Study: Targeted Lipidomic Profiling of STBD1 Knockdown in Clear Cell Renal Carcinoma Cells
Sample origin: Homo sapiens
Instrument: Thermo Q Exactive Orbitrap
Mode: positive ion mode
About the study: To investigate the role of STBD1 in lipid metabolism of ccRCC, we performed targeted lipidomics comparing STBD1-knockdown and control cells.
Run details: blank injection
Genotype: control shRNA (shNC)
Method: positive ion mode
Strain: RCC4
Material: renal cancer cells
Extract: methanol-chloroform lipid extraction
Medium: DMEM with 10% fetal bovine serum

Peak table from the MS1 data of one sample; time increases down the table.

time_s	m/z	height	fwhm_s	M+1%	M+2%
43	272.9693	4.8e4	6	-	-
45	241.2216	1.8e5	6	-	-
45	279.1586	5.3e4	6	-	-
46	432.2803	3.0e5	6	-	-
46	388.2538	2.8e5	5	-	-
46	485.3583	2.2e5	5	-	-
46	327.2009	1.6e5	7	-	-
48	261.1307	3.1e5	6	-	-
48	305.1569	2.8e5	8	-	-
48	289.0405	2.7e5	7	-	-
48	344.2278	2.7e5	5	-	-
48	406.3291	2.4e5	7	-	-
48	283.1748	1.6e5	6	-	-
48	239.1485	1.1e5	6	-	-
51	301.1620	3.8e5	4	-	-
51	288.2531	1.2e5	6	-	-
71	544.3630	1.6e5	6	-	-
72	478.4096	1.5e5	6	-	-
73	456.3655	2.9e5	9	-	-
73	228.2319	9.9e4	11	-	-
75	310.2348	1.8e5	6	-	-
75	677.5971	1.3e5	6	-	-
75	314.3049	6.1e4	12	-	-
76	301.3077	2.0e5	6	-	-
76	404.3370	1.6e5	11	-	-
76	358.3676	1.6e5	14	-	-
76	267.1954	1.5e5	11	-	-
76	655.3152	1.5e5	12	44	-
76	620.4370	1.4e5	8	-	-
76	318.2401	1.4e5	12	-	-
76	576.4106	1.3e5	9	-	-
76	278.8928	1.2e5	11	-	-
76	265.3425	1.2e5	8	-	-
76	419.1829	7.4e4	7	-	-
76	413.1960	6.8e4	9	-	-
78	302.3282	3.9e5	9	-	-
78	302.2819	3.6e5	8	-	-
78	611.5891	2.8e5	6	-	-
78	633.5711	2.4e5	6	-	-
78	284.2943	2.1e5	9	-	-
78	383.3307	1.6e5	10	-	-
78	384.2871	1.5e5	7	-	-
78	352.1080	1.4e5	38	-	-
78	664.4615	1.2e5	9	-	-
78	345.3159	8.3e4	9	-	-
78	296.3058	7.9e4	15	-	-
78	789.8029	6.2e4	25	-	-
79	272.2943	3.2e5	8	-	-
79	256.2993	1.4e5	11	-	-
79	478.3884	1.3e5	6	-	-
81	328.3206	3.1e5	9	25	-
81	372.3472	1.1e5	14	-	-
81	568.3401	1.1e5	8	-	-
81	313.2734	9.9e4	23	-	-
81	810.5574	8.6e4	8	-	-
83	494.3240	1.3e5	13	-	-
83	544.3401	1.1e5	11	-	-
83	328.3573	1.1e5	6	-	-
83	488.3578	9.3e4	6	-	-
83	352.3207	8.4e4	10	-	-
83	569.2509	7.9e4	6	52	-
83	444.3323	6.3e4	6	-	-
83	312.3257	5.4e4	6	-	-
83	518.3383	4.0e4	8	-	-
84	564.2958	2.1e5	10	34	-
84	547.2693	1.8e5	10	42	-
84	344.3157	1.4e5	10	-	-
84	501.4990	1.3e5	10	41	-
84	214.2527	1.3e5	8	-	-
84	526.2933	1.0e5	8	-	-
84	554.2882	1.0e5	8	-	-
84	392.3134	9.1e4	14	-	-
84	358.3314	5.0e4	8	-	-
84	398.3266	4.8e4	6	-	-
84	218.2113	4.7e4	10	-	-
86	502.2929	1.6e5	10	29	-
86	520.3400	1.1e5	13	31	-
86	394.3292	1.1e5	14	23	-
86	339.2893	1.0e5	18	-	-
86	360.3470	8.6e4	8	-	-
86	766.5306	7.1e4	11	37	-
86	762.5567	5.9e4	10	-	-
86	464.3715	4.5e4	11	-	-
86	648.3893	4.3e4	8	-	-
86	634.3740	3.5e4	10	-	-
86	806.5837	2.9e4	6	-	-
86	373.3508	2.6e4	8	-	-
86	335.2788	2.2e4	6	-	-
86	504.3229	2.2e4	11	-	-
86	352.2456	2.0e4	13	-	-
87	316.3209	2.9e5	11	24	-
87	440.3289	2.8e5	10	28	6
87	442.3891	1.3e5	10	29	-
87	718.5307	7.4e4	11	-	-
87	448.3377	4.0e4	11	-	-
87	524.2984	3.7e4	11	-	-
87	374.3263	2.0e4	6	-	-
87	441.1889	2.0e4	8	-	-
87	336.3259	2.0e4	10	-	-
87	811.5607	1.9e4	6	-	-
87	507.3689	1.9e4	8	-	-
89	390.3365	4.1e5	11	28	-
89	426.3129	1.3e5	10	-	-
89	586.4526	1.2e5	11	33	-
89	630.4788	1.1e5	11	33	-
89	674.5050	1.1e5	10	37	-
89	678.4786	9.6e4	10	40	-
89	420.3446	9.0e4	11	33	-
89	722.5050	8.1e4	11	47	-
89	283.1457	7.4e4	7	-	-
89	528.3091	5.0e4	10	39	-
89	324.2510	3.4e4	6	-	-
89	485.3566	3.0e4	13	-	-
89	348.2878	2.8e4	11	-	-
89	581.3087	2.8e4	6	-	-
89	377.3251	1.9e4	10	-	-
89	492.8840	1.8e4	10	-	-
89	393.3181	1.8e4	13	-	-
91	258.2426	1.5e5	8	-	-
91	530.2879	1.5e5	11	25	-
91	634.4526	1.1e5	11	35	-
91	320.2560	1.0e5	11	-	-
91	570.3561	8.5e4	11	30	-
91	425.2143	6.5e4	11	-	-
91	280.2632	5.4e4	11	-	-
91	376.3185	4.0e4	10	-	-
91	383.0703	3.9e4	6	-	-
91	299.2579	3.9e4	21	-	-
91	492.3640	3.7e4	15	67	-
91	470.3510	3.5e4	11	-	-
91	336.2296	2.7e4	6	-	-
91	352.8975	1.7e4	10	-	-
92	256.2632	4.0e5	16	-	-
92	482.3242	1.9e5	10	25	-
92	590.4266	1.1e5	11	44	-
92	834.6153	6.6e4	29	42	-
92	556.3034	5.3e4	8	-	-
92	298.2739	5.2e4	15	-	-
92	878.6408	3.3e4	15	69	-
92	448.8387	3.1e4	8	-	-
92	254.8990	2.0e4	13	-	-
94	542.4266	1.3e5	11	30	-
94	407.3334	5.0e4	22	-	-
94	342.3365	4.9e4	8	-	-
94	345.3474	4.8e4	8	-	-
94	557.4456	4.6e4	26	-	-
94	506.4415	4.3e4	10	-	-
94	664.4297	2.8e4	8	-	-
95	498.4000	1.3e5	11	-	-
95	546.4002	1.2e5	11	35	-
95	502.3738	1.2e5	11	47	-
95	790.5888	1.2e5	13	37	-
95	484.3973	1.1e5	11	-	-
95	316.2846	7.2e4	21	-	-
95	776.5724	6.1e4	21	38	-
95	346.2715	4.8e4	13	-	-
95	520.4334	3.6e4	8	-	-
97	462.4152	3.5e5	11	25	-
97	282.2790	3.1e5	16	20	-
97	746.5625	1.7e5	14	40	-
97	454.3739	1.1e5	11	-	-
97	546.3557	8.1e4	14	-	-
97	310.3102	4.7e4	13	-	-
97	508.3400	4.2e4	10	-	-
97	338.2665	3.9e4	10	-	-
97	469.3928	3.5e4	13	-	-
97	229.1432	2.7e4	21	-	-
97	233.1898	2.4e4	16	-	-
97	272.9695	2.0e4	13	-	-
99	670.4676	2.3e5	13	-	-
99	702.5362	2.1e5	14	40	-
99	458.3472	8.6e4	11	-	-
99	732.5470	7.3e4	22	-	-
99	410.3476	6.2e4	11	-	-
99	374.3382	5.8e4	6	-	-
99	283.1902	5.4e4	14	-	-
99	463.8436	2.3e4	10	-	-
100	330.3159	3.6e5	11	-	-
100	488.4310	2.5e5	13	35	-
100	318.3154	1.7e5	10	25	-
100	330.3626	1.4e5	9	-	-
100	688.5209	1.0e5	11	39	-
100	714.4932	7.9e4	10	-	-
100	414.3212	6.1e4	6	-	-
100	425.1973	5.0e4	21	-	-
100	412.3187	4.9e4	8	-	-
100	227.1274	4.3e4	14	-	-
100	418.8793	4.2e4	11	-	-
100	234.2214	4.1e4	8	-	-
100	610.1846	3.0e4	9	-	-
100	906.2593	2.8e4	17	-	-
102	658.5101	3.5e5	11	37	-
102	386.3988	2.6e5	11	30	-
102	295.2266	1.0e5	25	-	-
102	510.4128	7.9e4	9	-	-
102	293.6443	7.8e4	6	-	-
102	329.3385	7.7e4	6	-	-
102	363.3098	6.3e4	8	-	-
102	350.3050	5.2e4	14	-	-
102	373.3469	4.1e4	6	-	-
102	341.2319	3.6e4	21	-	-
103	600.4681	2.2e5	10	-	-
103	644.4943	1.7e5	11	-	-
103	692.4493	1.5e5	8	36	-
103	284.3310	1.3e5	11	-	-
103	667.6520	1.2e5	5	-	-
103	671.4702	1.0e5	13	-	-
103	689.6339	9.8e4	6	-	-
103	473.4679	6.3e4	11	-	-
103	454.2321	5.2e4	24	-	-
103	372.2868	3.9e4	9	-	-
103	252.2319	3.6e4	8	-	-
103	228.1047	3.6e4	14	-	-
105	364.8533	1.2e5	22	56	-
105	300.3258	1.1e5	9	-	-
105	507.2717	8.7e4	9	-	-
105	454.2771	8.2e4	11	-	-
105	652.4176	6.2e4	11	-	-
105	299.2214	3.2e4	38	-	-
106	556.4420	1.9e5	13	-	-
106	485.2896	1.4e5	9	-	-
106	523.2457	8.9e4	8	-	-
106	390.3575	5.7e4	11	-	-
106	313.2368	4.6e4	18	-	-
106	226.1797	4.3e4	21	-	-
108	400.3427	4.3e5	11	24	-
108	378.3339	2.4e5	9	-	-
108	311.2213	5.6e4	22	-	-
108	283.1748	4.7e4	14	-	-
110	553.2562	4.3e5	11	38	-
110	562.3162	4.1e5	13	44	-
110	438.3789	3.1e5	14	38	-
110	263.1275	3.0e5	11	17	-
110	518.3219	2.7e5	8	-	-
110	356.3290	2.5e5	9	-	-
110	569.2303	2.0e5	13	46	-
110	356.3337	1.9e5	8	-	-
110	314.3414	1.4e5	9	-	-
110	256.1183	1.3e5	6	-	-
110	341.3047	9.9e4	21	-	-
110	400.3576	8.4e4	13	-	-
110	253.2159	7.6e4	19	-	-
110	357.3863	7.6e4	6	-	-
110	355.3226	7.0e4	6	-	-
110	235.1479	6.1e4	9	-	-
110	239.1486	6.0e4	38	-	-
110	574.3166	5.5e4	9	-	-
110	421.3520	5.4e4	11	-	-
110	241.2158	5.2e4	22	-	-
110	339.2893	5.0e4	13	-	-
110	267.2315	3.6e4	14	-	-
111	482.4052	3.9e5	16	42	-
111	480.3084	2.5e5	14	27	-
111	426.3574	2.2e5	11	17	-
111	867.5980	2.2e5	8	-	-
111	512.4158	1.8e5	11	27	-
111	631.6111	1.7e5	11	37	-
111	307.1173	1.6e5	13	-	-
111	402.3576	1.0e5	9	-	-
111	356.9072	1.0e5	8	-	-
111	454.2926	9.5e4	14	-	-
111	326.3413	9.1e4	8	-	-
111	635.3351	9.0e4	11	-	-
111	355.8000	8.5e4	6	-	-
111	871.5340	8.4e4	6	-	-
111	550.3523	8.3e4	9	-	-
111	671.3379	7.6e4	11	-	-
111	755.3424	7.3e4	8	-	-
113	242.2839	3.3e5	9	17	-
113	411.1799	2.9e5	11	36	-
113	544.3371	2.8e5	9	29	-
113	529.4410	2.6e5	9	-	-
113	392.3131	2.1e5	13	25	-
113	468.3896	1.8e5	11	-	-
113	529.4327	1.5e5	9	-	-
113	687.3559	1.4e5	9	-	-
113	511.3893	1.3e5	9	-	-
113	609.3395	1.2e5	9	-	-
113	613.3518	1.1e5	11	-	-
113	527.3874	7.8e4	9	-	-
113	352.3075	7.7e4	8	-	-
113	485.5036	7.6e4	6	-	-
113	308.2944	7.2e4	10	-	-
113	566.3490	6.9e4	9	-	-
113	480.4637	6.8e4	10	-	-
113	601.3345	5.5e4	11	-	-
113	264.1954	4.0e4	13	-	-
113	398.3740	3.7e4	6	-	-
114	256.2995	4.0e5	9	25	-
114	336.3257	1.9e5	13	26	-
114	394.3526	1.2e5	13	-	-
114	344.3156	1.1e5	10	-	-
114	790.5878	8.0e4	8	-	-
114	677.3245	6.0e4	8	-	-
114	333.2997	4.7e4	14	-	-
114	354.4089	4.2e4	8	-	-
116	636.4237	2.4e5	11	28	-
116	531.3158	1.8e5	11	37	-
116	424.3632	1.4e5	27	-	-
116	508.3035	1.3e5	10	-	-
116	583.3243	1.1e5	11	-	-
116	348.2872	1.1e5	11	-	-
116	326.3049	8.3e4	14	-	-
116	392.2922	6.8e4	10	-	-
116	287.1404	6.4e4	6	-	-
116	335.2942	4.9e4	11	-	-
116	408.2869	4.7e4	9	-	-
116	281.2472	3.7e4	13	-	-
116	243.1224	3.5e4	11	-	-
118	668.3477	4.3e5	13	-	-
118	724.4104	3.8e5	11	-	-
118	509.3344	2.8e5	11	27	-
118	682.3670	2.8e5	10	43	-
118	700.3141	2.3e5	11	-	-
118	486.3461	2.3e5	11	-	-
118	344.3521	2.1e5	13	21	-
118	372.3472	1.8e5	13	-	-
118	363.3101	8.2e4	13	-	-
118	526.3144	7.9e4	10	-	-
118	469.3417	7.6e4	8	-	-
118	1295.5872	7.6e4	5	-	-
118	676.3137	7.1e4	10	-	-
118	390.2765	6.1e4	16	-	-
118	396.3583	5.9e4	8	-	-
118	581.2416	5.5e4	10	-	-
118	599.3039	5.1e4	10	-	-
118	726.4171	5.0e4	10	-	-
118	667.2917	4.1e4	5	-	-
118	434.3627	3.9e4	8	-	-
118	593.2868	3.2e4	8	-	-
118	703.5392	3.2e4	8	-	-
118	268.2997	3.0e4	10	-	-
118	285.2060	2.6e4	84	-	-
119	296.3311	1.2e5	11	-	-
119	418.3679	1.1e5	10	31	-
119	711.3985	5.8e4	10	-	-
119	746.5628	4.5e4	8	-	-
119	546.4005	2.9e4	13	-	-
119	678.3313	2.7e4	8	-	-
119	776.3664	2.4e4	11	65	-
119	330.3002	2.3e4	8	-	-
119	254.2477	2.2e4	29	-	-
119	262.1800	2.1e4	41	-	-
119	699.3699	1.9e4	8	-	-
121	502.3744	1.7e5	11	34	-
121	480.3450	9.5e4	10	30	-
121	282.3155	6.3e4	11	-	-
121	670.3538	3.9e4	11	-	-
121	328.3572	3.4e4	11	-	-
121	398.3630	2.4e4	11	-	-
121	542.2684	2.4e4	8	-	-
121	516.9853	1.8e4	6	-	-
122	692.4164	1.4e5	11	49	-
122	675.3893	6.8e4	11	-	-
122	319.2845	5.3e4	8	-	-
122	727.2744	3.6e4	10	-	-
122	906.2605	1.8e4	112	-	-
124	429.4417	9.8e4	10	27	-
124	348.3261	9.3e4	10	-	-
124	310.3104	6.6e4	8	-	-
124	698.3650	5.4e4	10	-	-
124	666.0018	3.7e4	15	-	-
124	341.2671	3.2e4	10	-	-
124	271.1903	2.0e4	39	-	-
124	242.2477	1.9e4	12	-	-
126	482.3610	3.5e5	12	28	5
126	368.3889	4.9e4	12	24	-
126	679.4186	4.2e4	11	37	-
126	695.3926	3.2e4	11	-	-
126	506.3615	2.9e4	10	-	-
126	286.2740	2.8e4	8	-	-
126	674.4633	2.5e4	11	-	-
126	404.3156	2.3e4	12	-	-
126	504.3420	2.3e4	10	-	-
126	521.3853	2.1e4	12	-	-
126	356.2792	2.0e4	34	-	-
127	438.2983	3.5e5	10	26	-
127	510.3559	6.1e4	12	-	-
127	473.4682	3.8e4	10	35	-
127	482.2624	2.8e4	8	-	-
127	713.3454	1.9e4	11	-	-
129	327.3733	5.0e4	21	26	-
131	270.3155	7.1e4	12	19	-
131	490.4470	6.8e4	11	30	-
131	892.6566	2.4e4	13	38	-
132	284.2948	1.7e5	12	23	-
132	553.2568	1.3e5	13	35	-
132	508.3769	1.1e5	13	27	-
132	569.2308	6.9e4	13	-	-
132	666.4347	3.2e4	15	-	-
132	477.3589	2.9e4	13	59	-
132	578.4787	2.8e4	12	39	-
132	556.3981	2.4e4	10	-	-
132	536.3719	2.2e4	13	-	-
132	789.5820	1.8e4	13	-	-
134	338.3417	2.5e5	21	-	-
134	464.3141	9.3e4	13	27	-
134	440.3143	8.3e4	11	23	-
134	694.5213	6.8e4	23	80	-
134	385.2933	2.8e4	11	-	-
